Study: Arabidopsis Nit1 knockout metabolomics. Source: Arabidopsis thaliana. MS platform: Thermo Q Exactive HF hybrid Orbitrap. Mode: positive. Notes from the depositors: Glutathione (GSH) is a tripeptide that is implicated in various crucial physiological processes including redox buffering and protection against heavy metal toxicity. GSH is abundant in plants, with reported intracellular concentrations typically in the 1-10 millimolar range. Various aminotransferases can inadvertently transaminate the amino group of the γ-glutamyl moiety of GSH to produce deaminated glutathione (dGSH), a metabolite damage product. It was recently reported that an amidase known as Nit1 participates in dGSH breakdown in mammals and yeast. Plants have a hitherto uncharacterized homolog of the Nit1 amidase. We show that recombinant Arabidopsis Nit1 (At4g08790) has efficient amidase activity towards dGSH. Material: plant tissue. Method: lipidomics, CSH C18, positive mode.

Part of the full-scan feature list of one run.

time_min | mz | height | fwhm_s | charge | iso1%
7.92 | 896.6746 | 9.5e5 | 4 | 1 | 56
7.93 | 226.5611 | 4.3e6 | 4 | 1 | 13
7.93 | 226.8111 | 3.9e6 | 3 | - | -
7.93 | 933.2729 | 3.7e6 | 3 | 1 | 86
7.93 | 227.0606 | 3.6e6 | 3 | 2 | 24
7.93 | 958.2708 | 3.3e6 | 3 | 1 | 95
7.93 | 907.3450 | 3.1e6 | 3 | - | -
7.93 | 907.3667 | 2.9e6 | 3 | 1 | 87
7.93 | 908.3433 | 2.9e6 | 2 | 1 | 54
7.93 | 226.5684 | 2.8e6 | 3 | - | -
7.93 | 226.8184 | 2.5e6 | 3 | 2 | 47
7.93 | 227.0679 | 2.2e6 | 3 | 2 | 25
7.93 | 227.3105 | 2.0e6 | 3 | 2 | 16
7.93 | 784.6620 | 2.0e6 | 3 | 1 | 67
7.93 | 908.1529 | 1.9e6 | 4 | 1 | 58
7.93 | 732.6481 | 1.8e6 | 3 | 1 | 51
7.93 | 891.2393 | 1.7e6 | 3 | 1 | 76
7.93 | 749.6241 | 1.0e6 | 7 | - | -
7.93 | 976.3366 | 9.9e5 | 3 | - | -
7.93 | 209.0811 | 8.7e5 | 3 | - | -
7.93 | 191.0705 | 7.5e5 | 3 | - | -
7.93 | 225.0432 | 5.9e5 | 3 | - | -
7.93 | 948.2797 | 4.8e5 | 2 | - | -
7.94 | 957.2731 | 3.4e6 | 4 | - | -
7.94 | 907.1550 | 2.0e6 | 4 | - | -
7.94 | 789.6185 | 1.1e6 | 4 | 1 | 55
7.94 | 977.3399 | 1.1e6 | 3 | 1 | 83
7.94 | 285.0101 | 6.2e5 | 2 | - | -
7.95 | 214.1057 | 6.3e5 | 13 | - | -
7.96 | 226.9518 | 5.4e5 | 6 | - | -
7.98 | 413.2669 | 2.0e6 | 7 | 1 | 24
7.99 | 842.6653 | 1.2e6 | 4 | 1 | 59
7.99 | 864.6477 | 6.1e5 | 4 | 1 | 44
8.00 | 636.5729 | 5.6e5 | 4 | 1 | 50
8.01 | 609.5256 | 4.9e5 | 3 | 1 | 30
8.02 | 922.7337 | 2.7e6 | 3 | 1 | 54
8.02 | 878.5213 | 6.0e5 | 4 | 2 | 172
8.03 | 900.7517 | 2.5e6 | 5 | 1 | 54
8.03 | 623.6827 | 7.5e5 | 4 | 1 | 52
8.03 | 214.1022 | 1.4e6 | 34 | - | -
8.04 | 141.0006 | 4.6e6 | 45 | - | -
8.04 | 214.0741 | 6.4e5 | 10 | - | -
8.04 | 233.1126 | 6.2e5 | 21 | - | -
8.05 | 862.6941 | 1.3e6 | 3 | 1 | 65
8.05 | 784.6618 | 1.3e6 | 4 | 1 | 54
8.05 | 1022.7890 | 1.2e6 | 3 | 1 | 71
8.05 | 715.5474 | 9.6e5 | 6 | 1 | 41
8.05 | 1048.8040 | 8.9e5 | 4 | 1 | 53
8.05 | 618.6193 | 5.9e5 | 4 | 1 | 33
8.06 | 1027.7436 | 4.8e5 | 5 | 1 | 52
8.08 | 669.6161 | 1.0e6 | 4 | - | -
8.08 | 197.0812 | 7.5e5 | 4 | - | -
8.08 | 397.3473 | 5.4e5 | 3 | - | -
8.08 | 625.5779 | 4.9e6 | 4 | 1 | 41
8.08 | 670.6366 | 4.0e6 | 4 | 1 | 46
8.08 | 883.0371 | 1.3e6 | 3 | 2 | 141
8.08 | 160.6480 | 1.2e6 | 4 | - | -
8.08 | 151.8889 | 7.8e5 | 4 | - | -
8.08 | 160.6523 | 7.2e5 | 4 | - | -
8.08 | 160.8989 | 4.9e5 | 4 | - | -
8.09 | 383.3680 | 3.1e6 | 4 | 1 | 33
8.09 | 236.1680 | 1.9e6 | 59 | - | -
8.09 | 663.5340 | 1.9e6 | 4 | 1 | 42
8.09 | 401.2905 | 5.3e5 | 3 | - | -
8.10 | 830.6894 | 4.1e6 | 3 | 1 | 56
8.10 | 819.6275 | 2.4e6 | 5 | 1 | 63
8.10 | 823.6437 | 1.2e6 | 6 | 1 | 68
8.10 | 844.7048 | 1.1e6 | 5 | 1 | 52
8.10 | 395.3679 | 9.5e5 | 3 | 1 | 35
8.10 | 209.0812 | 8.5e5 | 9 | - | -
8.10 | 191.0708 | 6.3e5 | 12 | - | -
8.10 | 760.6618 | 7.2e5 | 5 | 1 | 52
8.11 | 705.5189 | 6.0e5 | 6 | 1 | 46
8.12 | 835.6438 | 1.3e6 | 5 | 1 | 65
8.14 | 749.6247 | 1.3e6 | 4 | 1 | 63
8.15 | 436.3428 | 9.7e5 | 8 | - | -
8.15 | 708.6307 | 9.1e5 | 4 | 1 | 50
8.15 | 350.2548 | 7.0e5 | 53 | 1 | 21
8.15 | 765.6186 | 7.0e5 | 5 | 1 | 35
8.15 | 849.6596 | 6.0e5 | 5 | 1 | 56
8.15 | 413.2670 | 2.1e6 | 5 | 1 | 24
8.18 | 951.7278 | 1.5e6 | 4 | 1 | 63
8.18 | 929.7456 | 4.8e5 | 6 | 1 | 72
8.18 | 226.9517 | 5.4e5 | 7 | - | -
8.19 | 721.6274 | 7.5e5 | 3 | 1 | 62
8.21 | 966.2649 | 9.0e5 | 4 | 1 | 84
8.22 | 214.0804 | 1.7e6 | 21 | - | -
8.23 | 216.0950 | 9.3e5 | 23 | - | -
8.24 | 688.6407 | 4.7e6 | 3 | 1 | 52
8.24 | 846.2943 | 2.0e6 | 3 | 1 | 76
8.24 | 784.5502 | 8.0e5 | 8 | 1 | 38
8.24 | 712.6826 | 5.1e5 | 3 | - | -
8.25 | 597.4889 | 4.5e6 | 3 | 1 | 43
8.25 | 599.5036 | 8.9e5 | 3 | 1 | 39
8.26 | 646.6144 | 1.2e6 | 4 | 1 | 46
8.26 | 595.4717 | 9.2e5 | 3 | 1 | 46
8.26 | 694.6360 | 6.4e5 | 4 | 1 | 44
8.29 | 401.2904 | 3.2e6 | 4 | 1 | 19
8.29 | 425.3785 | 3.0e6 | 4 | 1 | 34
8.29 | 695.6137 | 2.3e6 | 5 | 1 | 58
8.29 | 664.6119 | 1.0e6 | 3 | - | -
8.29 | 946.7719 | 8.5e5 | 3 | 1 | 71
8.29 | 878.6619 | 7.7e5 | 4 | 1 | 55
8.29 | 208.1723 | 6.3e5 | 3 | - | -
8.29 | 640.5886 | 5.1e5 | 4 | - | -
8.29 | 924.7449 | 5.0e5 | 3 | - | -
8.30 | 214.1017 | 1.2e6 | 13 | - | -
8.30 | 268.2189 | 1.4e6 | 3 | 2 | 55
8.30 | 768.7246 | 1.2e6 | 3 | 1 | 54
8.30 | 883.0370 | 5.2e5 | 4 | - | -
8.31 | 553.4415 | 2.6e6 | 4 | 1 | 48
8.31 | 663.6086 | 1.9e6 | 3 | - | -
8.31 | 407.3679 | 1.9e6 | 5 | - | -
8.31 | 839.6665 | 1.4e6 | 6 | - | -
8.31 | 882.7348 | 7.2e5 | 3 | 1 | 63
8.31 | 134.3586 | 6.5e5 | 4 | - | -
8.31 | 673.5934 | 6.0e5 | 4 | 1 | 60
8.31 | 396.3714 | 5.6e5 | 6 | - | -
8.31 | 831.5057 | 5.0e5 | 3 | 1 | 66
8.32 | 858.7219 | 3.5e6 | 6 | 1 | 72
8.32 | 413.3208 | 7.4e5 | 4 | 1 | 40
8.33 | 191.1797 | 2.3e6 | 4 | 1 | 19
8.33 | 231.2111 | 1.8e6 | 5 | - | -
8.33 | 285.2581 | 1.7e6 | 4 | - | -
8.33 | 391.3364 | 1.6e6 | 3 | 1 | 41
8.33 | 749.6236 | 1.6e6 | 5 | 1 | 63
8.33 | 325.2895 | 1.5e6 | 5 | - | -
8.33 | 743.6827 | 1.5e6 | 5 | - | -
8.33 | 457.3834 | 1.2e6 | 2 | - | -
8.33 | 339.3054 | 1.1e6 | 3 | - | -
8.33 | 219.2110 | 1.0e6 | 3 | - | -
8.33 | 491.4616 | 9.1e5 | 3 | - | -
8.33 | 133.1014 | 9.0e5 | 3 | - | -
8.33 | 161.1327 | 8.1e5 | 5 | - | -
8.33 | 393.3523 | 7.7e5 | 5 | - | -
8.33 | 595.4886 | 7.1e5 | 3 | - | -
8.33 | 716.3148 | 6.7e5 | 3 | 1 | 74
8.33 | 190.1674 | 6.5e5 | 3 | - | -
8.33 | 557.5091 | 6.3e5 | 4 | - | -
8.33 | 444.3756 | 5.5e5 | 4 | - | -
8.33 | 367.3365 | 5.4e5 | 2 | - | -
8.33 | 341.3209 | 3.8e6 | 4 | 1 | 35
8.33 | 217.1954 | 2.9e6 | 4 | 1 | 15
8.33 | 149.1328 | 2.6e6 | 4 | 1 | 10
8.33 | 189.1641 | 2.6e6 | 4 | - | -
8.33 | 259.2425 | 2.6e6 | 4 | 1 | 20
8.33 | 177.1641 | 2.3e6 | 5 | 1 | 12
8.33 | 203.1798 | 2.2e6 | 5 | 1 | 14
8.33 | 599.5558 | 2.0e6 | 4 | 1 | 57
8.33 | 395.3681 | 2.0e6 | 4 | - | -
8.33 | 163.1484 | 1.9e6 | 4 | - | -
8.33 | 863.6743 | 1.8e6 | 4 | 1 | 71
8.33 | 545.5088 | 1.6e6 | 4 | 1 | 46
8.33 | 245.2268 | 1.6e6 | 4 | 1 | 14
8.33 | 271.2425 | 1.3e6 | 4 | 1 | 20
8.33 | 135.1170 | 1.1e6 | 4 | - | -
8.33 | 449.4149 | 1.0e6 | 4 | 1 | 28
8.33 | 423.3991 | 7.9e5 | 2 | - | -
8.33 | 175.1484 | 7.2e5 | 5 | - | -
8.33 | 716.3311 | 6.8e5 | 5 | - | -
8.33 | 159.1171 | 5.6e5 | 4 | - | -
8.34 | 179.1697 | 5.1e6 | 4 | 2 | 14
8.34 | 179.4152 | 4.2e6 | 4 | - | -
8.34 | 477.4464 | 3.9e6 | 4 | 1 | 49
8.34 | 409.3836 | 3.6e6 | 4 | 1 | 31
8.34 | 381.3521 | 2.9e6 | 4 | 1 | 42
8.34 | 179.4204 | 2.7e6 | 4 | - | -
8.34 | 327.3052 | 2.6e6 | 4 | 1 | 27
8.34 | 273.2581 | 2.2e6 | 4 | 1 | 15
8.34 | 531.4936 | 1.9e6 | 4 | 1 | 46
8.34 | 205.1955 | 1.8e6 | 4 | 1 | 12
8.34 | 463.4309 | 1.7e6 | 4 | 1 | 44
8.34 | 461.4150 | 1.3e6 | 2 | - | -
8.34 | 257.2267 | 1.3e6 | 4 | 1 | 18
8.34 | 353.3209 | 1.2e6 | 4 | 1 | 23
8.34 | 421.3836 | 1.1e6 | 4 | 1 | 44
8.34 | 744.7023 | 1.1e6 | 6 | 1 | 75
8.34 | 313.2895 | 1.1e6 | 4 | - | -
8.34 | 355.3365 | 1.0e6 | 4 | - | -
8.34 | 489.4464 | 9.9e5 | 4 | 1 | 29
8.34 | 740.6891 | 9.9e5 | 3 | - | -
8.34 | 299.2738 | 8.3e5 | 5 | - | -
8.34 | 711.4269 | 7.9e5 | 3 | - | -
8.34 | 475.4306 | 7.4e5 | 4 | - | -
8.34 | 712.6412 | 7.1e5 | 3 | 1 | 46
8.34 | 287.2738 | 6.6e5 | 2 | - | -
8.34 | 170.4055 | 6.6e5 | 5 | - | -
8.34 | 180.4034 | 6.4e5 | 3 | - | -
8.34 | 694.7566 | 5.8e5 | 4 | - | -
8.34 | 519.4926 | 5.8e5 | 3 | - | -
8.34 | 543.4936 | 5.6e5 | 4 | - | -
8.34 | 517.4777 | 5.5e5 | 2 | - | -
8.34 | 128.0622 | 5.3e5 | 4 | - | -
8.35 | 137.1327 | 9.0e5 | 4 | - | -
8.35 | 711.4394 | 8.8e5 | 3 | - | -
8.35 | 147.1170 | 8.2e5 | 4 | - | -
8.35 | 693.8020 | 8.0e5 | 5 | - | -
8.35 | 852.6235 | 8.0e5 | 4 | - | -
8.35 | 408.3713 | 7.2e5 | 5 | - | -
8.36 | 676.6045 | 3.8e6 | 5 | 1 | 60
8.36 | 435.3991 | 5.8e5 | 3 | - | -
8.37 | 850.6189 | 3.7e6 | 4 | 1 | 81
8.37 | 737.6011 | 2.7e6 | 5 | 1 | 59
8.37 | 131.1626 | 2.4e6 | 18 | - | -
8.37 | 779.5857 | 1.0e6 | 2 | 1 | 49
8.37 | 681.5645 | 6.5e5 | 3 | 1 | 50
8.37 | 479.3934 | 5.7e5 | 4 | - | -
8.38 | 784.5498 | 6.5e5 | 3 | 1 | 26
8.39 | 812.6559 | 2.0e6 | 4 | 1 | 61
8.39 | 803.7116 | 1.7e6 | 3 | 1 | 45
8.39 | 698.5890 | 1.4e6 | 4 | 1 | 53
8.39 | 798.7553 | 7.0e5 | 3 | - | -
8.39 | 817.6122 | 6.6e5 | 3 | 1 | 40
8.40 | 966.2559 | 1.2e6 | 4 | - | -
8.41 | 245.3155 | 3.5e6 | 4 | 1 | 6
8.41 | 245.0655 | 3.4e6 | 4 | - | -
8.41 | 245.5651 | 3.3e6 | 4 | 2 | 29
8.41 | 981.3265 | 3.2e6 | 4 | - | -
8.41 | 1033.2907 | 3.0e6 | 4 | 1 | 44
8.41 | 1008.2946 | 2.6e6 | 4 | 1 | 78
8.41 | 981.3726 | 2.4e6 | 4 | 1 | 95
8.41 | 1031.2903 | 2.2e6 | 4 | - | -
8.41 | 245.0736 | 2.2e6 | 4 | - | -
8.41 | 245.5732 | 2.1e6 | 4 | 2 | 33
8.41 | 245.3236 | 2.1e6 | 4 | - | -
8.41 | 245.8149 | 1.9e6 | 4 | 2 | 20
8.41 | 967.2546 | 1.4e6 | 4 | 1 | 68
8.41 | 245.8230 | 1.1e6 | 4 | 2 | 19
8.41 | 965.2549 | 1.1e6 | 4 | - | -
8.42 | 982.3252 | 3.2e6 | 4 | - | -
8.42 | 1032.2918 | 2.5e6 | 4 | - | -
8.42 | 1007.2907 | 2.2e6 | 4 | - | -
8.42 | 163.1331 | 1.9e6 | 42 | - | -
8.42 | 1050.3575 | 1.4e6 | 4 | 1 | 96
8.42 | 216.9231 | 5.9e5 | 11 | - | -
8.43 | 226.9517 | 8.3e5 | 9 | - | -
8.43 | 679.6186 | 5.2e5 | 4 | - | -
8.44 | 1024.8035 | 1.0e6 | 4 | 1 | 90
8.44 | 831.5063 | 8.5e5 | 4 | - | -
8.44 | 1029.7595 | 8.0e5 | 4 | 1 | 64
8.44 | 832.5084 | 7.5e5 | 3 | - | -
8.45 | 719.6120 | 9.9e5 | 4 | 1 | 56
8.45 | 869.6655 | 5.3e5 | 3 | - | -
8.45 | 697.6296 | 1.0e6 | 4 | 1 | 56
8.45 | 233.1126 | 6.8e5 | 19 | - | -
8.47 | 941.6533 | 3.5e6 | 4 | 1 | 61
8.47 | 658.6143 | 7.0e5 | 3 | - | -
8.47 | 902.5899 | 5.2e5 | 3 | 1 | 81
8.48 | 696.6881 | 1.7e6 | 3 | 1 | 50
8.48 | 638.5884 | 4.9e5 | 4 | 1 | 51
8.49 | 216.1545 | 6.9e5 | 3 | - | -
8.49 | 951.7375 | 5.8e5 | 3 | 1 | 73
8.50 | 660.6302 | 8.0e5 | 4 | 1 | 45
8.50 | 746.6824 | 6.3e5 | 4 | 1 | 55
8.51 | 131.1626 | 2.2e6 | 6 | - | -
8.53 | 214.1021 | 1.2e6 | 9 | - | -
8.53 | 817.6121 | 5.2e6 | 4 | 1 | 62
8.53 | 795.6302 | 5.0e6 | 4 | 1 | 62
8.53 | 895.6799 | 4.5e6 | 4 | 1 | 69
8.53 | 840.6883 | 1.5e6 | 4 | 1 | 57
8.53 | 918.7561 | 8.2e5 | 4 | 1 | 72
8.53 | 800.7293 | 6.4e5 | 4 | 1 | 54
8.53 | 839.6691 | 6.2e5 | 7 | - | -
8.53 | 911.6542 | 5.3e5 | 4 | 1 | 58
8.56 | 666.5833 | 2.4e6 | 4 | 1 | 47
8.56 | 240.2689 | 2.1e6 | 4 | 1 | 20
8.56 | 718.6876 | 1.3e6 | 4 | 1 | 69
8.57 | 836.7298 | 6.6e5 | 4 | 1 | 68
8.57 | 831.5060 | 6.1e5 | 4 | 1 | 81
8.59 | 597.4889 | 1.7e6 | 4 | 1 | 52
8.59 | 599.5045 | 1.6e6 | 4 | 1 | 45
8.59 | 522.5618 | 5.7e5 | 4 | 1 | 42
8.60 | 766.6512 | 2.7e6 | 6 | 1 | 67
8.60 | 749.6234 | 6.3e5 | 4 | - | -
8.61 | 710.6462 | 1.6e6 | 3 | 1 | 48
8.61 | 748.6132 | 5.5e5 | 6 | - | -
8.62 | 324.2174 | 2.6e6 | 44 | - | -
8.63 | 626.5887 | 5.7e5 | 5 | 1 | 44
8.63 | 715.6017 | 5.5e5 | 5 | 1 | 64
8.64 | 150.0269 | 3.0e6 | 3 | - | -
8.64 | 325.2210 | 5.5e5 | 16 | - | -
8.65 | 413.2669 | 1.9e6 | 6 | 1 | 28
8.65 | 397.3836 | 1.1e6 | 7 | 1 | 30
8.65 | 851.6751 | 7.8e5 | 3 | 1 | 44
8.65 | 395.3677 | 6.6e5 | 7 | 1 | 33
8.65 | 712.6608 | 6.5e5 | 5 | 1 | 59
8.65 | 747.6091 | 6.2e5 | 11 | - | -
8.67 | 716.6720 | 4.5e6 | 4 | 1 | 60
8.67 | 131.1626 | 2.2e6 | 6 | - | -
8.67 | 436.3425 | 7.0e5 | 12 | - | -
8.67 | 675.5905 | 2.0e6 | 3 | 1 | 37
8.67 | 670.6359 | 1.4e6 | 4 | 1 | 45
8.67 | 1040.2834 | 1.2e6 | 3 | 1 | 85
8.67 | 792.6121 | 7.6e5 | 4 | 1 | 60
8.67 | 635.5986 | 7.3e5 | 4 | 1 | 59
8.67 | 846.7199 | 6.0e5 | 4 | 1 | 60
8.67 | 646.6507 | 5.7e5 | 3 | 1 | 39
8.67 | 979.7592 | 5.7e5 | 5 | 1 | 71
8.67 | 926.7587 | 5.1e5 | 4 | 1 | 61
8.69 | 1016.8470 | 1.5e6 | 5 | 1 | 70
8.69 | 214.0804 | 1.4e6 | 24 | - | -
8.69 | 214.1021 | 1.3e6 | 14 | - | -
8.69 | 214.0740 | 7.3e5 | 19 | - | -
8.69 | 739.6016 | 5.5e5 | 5 | - | -
8.70 | 421.3836 | 5.3e5 | 4 | 1 | 38
8.70 | 439.3940 | 6.1e5 | 4 | 1 | 37
8.71 | 718.6833 | 8.9e5 | 7 | 1 | 48
8.71 | 151.0756 | 6.4e5 | 4 | - | -
8.72 | 191.1069 | 8.5e5 | 3 | - | -
8.72 | 750.6310 | 1.6e6 | 4 | - | -
8.72 | 789.5952 | 1.5e6 | 4 | 1 | 62
8.72 | 772.6142 | 1.3e6 | 4 | - | -
8.72 | 209.0812 | 1.2e6 | 8 | 1 | 13
8.72 | 167.0342 | 5.0e5 | 8 | - | -
8.73 | 920.3130 | 2.2e6 | 4 | 1 | 87
8.75 | 637.6500 | 7.0e5 | 4 | 1 | 22
8.78 | 619.6188 | 3.3e6 | 4 | 1 | 55
8.78 | 636.6456 | 1.2e6 | 4 | - | -
8.78 | 409.3836 | 6.8e5 | 4 | 1 | 35
8.78 | 862.6181 | 6.3e5 | 4 | 1 | 69
8.78 | 704.6357 | 5.9e5 | 4 | 1 | 56
8.78 | 367.3363 | 5.3e5 | 4 | 1 | 34
8.78 | 722.7036 | 7.7e5 | 4 | 1 | 45
8.78 | 680.5990 | 7.2e5 | 3 | 1 | 43
8.78 | 350.2548 | 6.4e5 | 26 | - | -
8.79 | 1016.8467 | 7.8e5 | 6 | - | -
8.81 | 1021.8004 | 6.8e5 | 6 | 1 | 69
8.82 | 163.1331 | 1.9e6 | 9 | - | -
8.83 | 782.6462 | 4.8e5 | 3 | 1 | 70
8.84 | 214.1057 | 5.2e5 | 27 | - | -
8.85 | 263.8199 | 3.8e6 | 4 | - | -
8.85 | 263.5699 | 3.5e6 | 4 | - | -
8.85 | 1082.3140 | 3.3e6 | 4 | 1 | 91
8.85 | 1081.3107 | 2.3e6 | 4 | - | -
8.85 | 264.3193 | 2.2e6 | 4 | 2 | 23
8.85 | 263.8289 | 2.2e6 | 4 | 2 | 56
8.85 | 1106.3080 | 2.2e6 | 4 | - | -
8.85 | 264.0785 | 2.1e6 | 4 | 2 | 32
8.85 | 860.7340 | 2.1e6 | 4 | 1 | 58
8.85 | 263.5790 | 2.0e6 | 4 | - | -
8.85 | 1124.3780 | 1.8e6 | 3 | 1 | 79
8.85 | 1057.3999 | 1.4e6 | 3 | 1 | 43
8.85 | 397.3835 | 9.1e5 | 7 | 1 | 44
8.85 | 1128.3732 | 6.3e5 | 3 | 1 | 42
8.85 | 1086.3146 | 5.6e5 | 3 | - | -
8.85 | 1055.1295 | 6.9e5 | 3 | 3 | 134
8.86 | 264.0695 | 3.5e6 | 4 | 2 | 34
8.86 | 1055.4322 | 2.6e6 | 4 | 1 | 83
8.87 | 865.6896 | 3.4e6 | 4 | 1 | 42
8.87 | 1105.3107 | 2.0e6 | 4 | - | -
8.87 | 1107.3104 | 1.9e6 | 3 | 1 | 63
8.87 | 1040.2721 | 1.5e6 | 3 | 1 | 97
8.87 | 1127.3778 | 1.4e6 | 3 | - | -
8.87 | 1085.3126 | 1.3e6 | 4 | - | -
8.87 | 1039.2767 | 1.3e6 | 4 | - | -
8.87 | 866.7286 | 1.2e6 | 5 | 1 | 65
8.87 | 1055.1932 | 1.2e6 | 4 | - | -
8.87 | 1057.1644 | 9.8e5 | 3 | - | -
8.87 | 871.6799 | 9.0e5 | 4 | 1 | 71
8.87 | 1112.3645 | 6.0e5 | 3 | - | -
8.90 | 214.1012 | 1.1e6 | 10 | - | -
8.91 | 920.7717 | 2.7e6 | 3 | 1 | 55
8.91 | 704.6355 | 1.7e6 | 8 | 1 | 54
8.91 | 599.5043 | 1.2e6 | 4 | 1 | 53
8.91 | 913.6697 | 1.1e6 | 4 | 1 | 68
8.91 | 806.6284 | 7.8e5 | 4 | 1 | 68
8.91 | 708.6302 | 6.0e5 | 3 | 1 | 20
8.92 | 962.8201 | 8.5e5 | 3 | 1 | 66
8.92 | 919.7511 | 7.9e5 | 3 | - | -
8.92 | 882.7345 | 7.2e5 | 4 | - | -
8.93 | 279.1529 | 9.3e5 | 5 | 1 | 11
8.93 | 279.1416 | 5.1e5 | 20 | - | -
8.94 | 764.6359 | 7.4e5 | 6 | 1 | 45
8.94 | 900.7056 | 5.8e5 | 4 | - | -
8.94 | 883.7378 | 5.5e5 | 4 | 1 | 29
8.95 | 214.0805 | 1.7e6 | 15 | - | -
8.95 | 216.0948 | 1.0e6 | 53 | - | -
8.98 | 317.1154 | 5.2e5 | 13 | - | -
8.99 | 131.1626 | 2.3e6 | 9 | - | -
8.99 | 214.1013 | 1.3e6 | 13 | - | -
8.99 | 214.1057 | 6.1e5 | 17 | - | -
9.00 | 141.0006 | 4.2e6 | 41 | - | -
9.00 | 216.9231 | 6.8e5 | 11 | - | -
9.02 | 150.0269 | 3.4e6 | 5 | 1 | 8
9.02 | 414.2703 | 7.4e5 | 10 | - | -
9.02 | 744.6665 | 6.2e5 | 4 | 1 | 51
9.02 | 214.0744 | 5.5e5 | 8 | - | -
9.04 | 413.2669 | 2.8e6 | 10 | - | -
9.04 | 1016.8455 | 2.3e6 | 6 | 1 | 77
9.04 | 1021.8005 | 1.7e6 | 4 | 1 | 68
9.04 | 684.6308 | 5.4e5 | 3 | - | -
9.05 | 746.0027 | 5.9e5 | 3 | 2 | 81
9.07 | 191.0707 | 9.5e5 | 9 | 1 | 15
9.07 | 686.6461 | 1.4e6 | 4 | 1 | 45
9.07 | 756.7028 | 1.3e6 | 3 | 1 | 55
9.07 | 880.7406 | 5.4e5 | 3 | 1 | 71
9.08 | 854.7244 | 5.2e5 | 5 | 1 | 70
9.09 | 1114.3019 | 6.5e5 | 4 | - | -
9.11 | 688.6615 | 1.0e6 | 5 | 1 | 52
9.11 | 1115.3031 | 7.5e5 | 3 | 1 | 97
